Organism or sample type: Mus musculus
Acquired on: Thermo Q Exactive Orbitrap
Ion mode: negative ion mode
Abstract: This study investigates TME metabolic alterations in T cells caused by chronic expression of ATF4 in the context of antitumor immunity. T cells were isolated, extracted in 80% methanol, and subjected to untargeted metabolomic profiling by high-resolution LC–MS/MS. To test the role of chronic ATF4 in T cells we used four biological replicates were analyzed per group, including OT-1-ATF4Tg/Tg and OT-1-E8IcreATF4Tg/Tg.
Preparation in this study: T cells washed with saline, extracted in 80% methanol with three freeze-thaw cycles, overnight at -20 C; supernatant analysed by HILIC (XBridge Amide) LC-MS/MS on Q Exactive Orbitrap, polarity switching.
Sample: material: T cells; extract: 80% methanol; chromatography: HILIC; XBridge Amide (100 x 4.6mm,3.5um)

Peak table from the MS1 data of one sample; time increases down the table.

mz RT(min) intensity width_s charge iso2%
152.065 18.68 2.4e4 71 - -
131.084 18.71 6.8e4 10 - -
120.038 18.74 2.2e5 14 - -
89.113 18.74 1.4e5 12 - -
416.022 18.74 9.4e4 439 - -
116.067 18.74 6.4e4 14 - -
157.123 18.77 2.3e4 33 - -
214.145 18.77 2.1e4 24 - -
144.042 18.77 2.1e4 151 - -
131.084 18.80 6.7e4 7 - -
89.001 18.82 1.5e5 17 - -
208.073 18.85 2.4e4 90 - -
198.114 18.85 2.3e4 36 - -
124.051 18.88 2.1e4 83 - -
156.998 18.91 5.4e4 23 - -
89.113 18.94 3.5e5 14 - -
88.936 18.94 3.4e5 12 - -
91.029 18.94 2.6e5 512 - -
89.047 18.94 1.9e5 26 - -
129.931 18.94 1.4e5 12 - -
116.068 18.94 6.0e4 28 - -
115.940 18.94 5.7e4 10 - -
118.898 18.94 3.6e4 14 - -
116.105 18.94 3.2e4 52 - -
140.841 18.94 2.3e4 23 - -
141.193 18.94 2.1e4 10 - -
120.038 18.97 2.4e5 19 - -
89.034 19.03 1.0e5 16 - -
134.054 19.03 2.1e4 161 - -
248.973 19.06 6.0e4 166 - -
155.046 19.06 4.4e4 462 - -
119.039 19.06 4.4e4 35 - -
130.105 19.06 4.0e4 17 - -
130.097 19.08 2.3e4 26 - -
172.958 19.11 1.4e5 227 - -
130.244 19.11 5.4e4 23 - -
130.083 19.14 1.5e5 47 - -
131.084 19.14 6.6e4 21 - -
119.030 19.14 4.0e4 23 - -
130.071 19.14 3.7e4 21 - -
